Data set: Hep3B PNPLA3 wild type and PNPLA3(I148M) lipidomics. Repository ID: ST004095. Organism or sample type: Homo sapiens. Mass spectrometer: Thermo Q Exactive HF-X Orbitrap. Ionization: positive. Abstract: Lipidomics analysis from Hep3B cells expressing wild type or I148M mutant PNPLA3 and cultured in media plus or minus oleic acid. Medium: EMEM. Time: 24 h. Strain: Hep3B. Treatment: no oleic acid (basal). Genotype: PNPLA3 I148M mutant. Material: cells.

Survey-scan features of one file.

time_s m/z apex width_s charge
907 1281.8407 6.3e6 6 1
907 1150.7833 2.8e6 6 1
907 496.4206 1.0e6 308 -
907 1175.9764 8.2e5 7 1
907 829.6866 8.1e5 12 1
907 1303.8221 7.3e5 6 1
908 607.4697 5.8e6 8 1
908 1155.0469 5.7e6 5 1
908 653.4666 6.0e5 6 -
909 569.5137 1.2e6 6 1
909 681.4839 9.2e5 17 -
909 1202.9956 8.6e5 9 1
909 848.6137 8.6e5 10 1
910 1125.7985 3.9e6 7 1
910 663.4535 3.1e6 23 1
910 1130.7539 2.6e6 7 1
910 604.6020 1.8e6 6 1
910 1090.7601 1.2e6 7 1
910 679.4821 8.8e5 11 -
910 527.4347 6.3e5 256 -
910 834.6059 5.7e5 11 1
911 688.5870 1.9e6 6 -
912 1207.0784 7.6e6 7 1
912 1233.0940 4.3e6 5 1
912 595.5296 2.7e6 9 1
912 621.5453 2.2e6 7 1
912 367.3207 9.3e5 6 -
912 703.6547 6.0e5 27 -
913 680.4806 1.6e6 18 -
913 1228.0088 1.2e6 8 1
913 265.2525 8.6e5 8 -
913 723.5100 7.3e5 22 -
914 1238.0498 7.3e6 6 1
914 659.5010 6.3e6 7 1
914 802.6771 1.6e6 17 1
914 847.6401 1.3e6 14 -
914 1259.1089 9.9e5 6 1
914 1254.0222 6.8e5 5 1
914 770.6502 2.0e6 7 1
914 752.6398 7.0e5 7 1
915 1264.0631 3.0e6 6 1
915 627.5337 8.3e5 7 -
916 341.3050 7.3e6 6 1
916 798.6005 5.6e6 7 1
916 645.5458 5.0e6 5 1
916 274.2739 2.7e6 303 1
916 972.7347 2.5e6 7 1
916 1288.0657 2.3e6 6 1
916 1262.0502 2.2e6 6 1
916 846.6372 2.0e6 18 -
916 361.2737 1.8e6 6 1
916 540.4468 1.3e6 335 -
916 890.6632 1.2e6 17 1
916 287.2367 9.1e5 6 -
917 828.6476 3.3e6 23 1
917 836.6160 2.0e6 8 1
917 311.2580 8.4e5 10 1
917 714.6031 6.6e5 7 1
918 824.6155 5.7e6 8 1
918 730.5744 2.4e6 8 1
918 552.5715 2.1e6 7 1
918 1312.0664 1.5e6 5 1
919 826.6789 5.2e6 8 1
919 825.6864 2.1e6 18 -
919 808.6666 1.9e6 7 1
920 988.7299 1.2e6 6 1
920 646.6119 6.7e5 7 1
922 693.5435 2.1e6 6 1
922 688.5875 2.1e6 6 1
922 709.5178 8.7e5 6 1
924 822.6002 1.9e6 7 1
924 1027.9122 1.2e6 74 -
924 747.6656 7.4e5 23 -
925 744.6488 1.2e6 6 -
925 749.6064 1.2e6 6 1
925 708.6092 9.2e5 32 -
925 831.6951 8.6e5 12 1
925 1006.8600 8.1e5 75 -
925 795.6359 7.8e5 16 -
925 707.4912 7.3e5 27 -
926 867.6665 1.1e6 35 -
927 669.5430 1.4e6 10 1
927 798.6371 6.2e5 57 -
928 664.5878 1.0e6 10 -
928 1156.7697 8.1e5 7 1
929 1134.7874 3.9e6 7 1
929 946.7190 2.7e6 7 1
929 796.6675 1.1e6 6 1
929 1151.8137 8.6e5 7 1
929 802.5729 5.6e5 7 1
930 642.5794 6.1e6 7 1
930 620.5976 5.9e6 6 1
930 602.5871 5.4e6 7 1
930 1265.8456 2.9e6 6 1
930 772.6204 1.8e6 26 -
930 1325.8670 9.9e5 8 1
930 1342.8926 6.6e5 7 1
930 658.5535 5.9e5 6 1
931 866.6631 2.0e6 36 -
931 664.6352 1.9e6 6 -
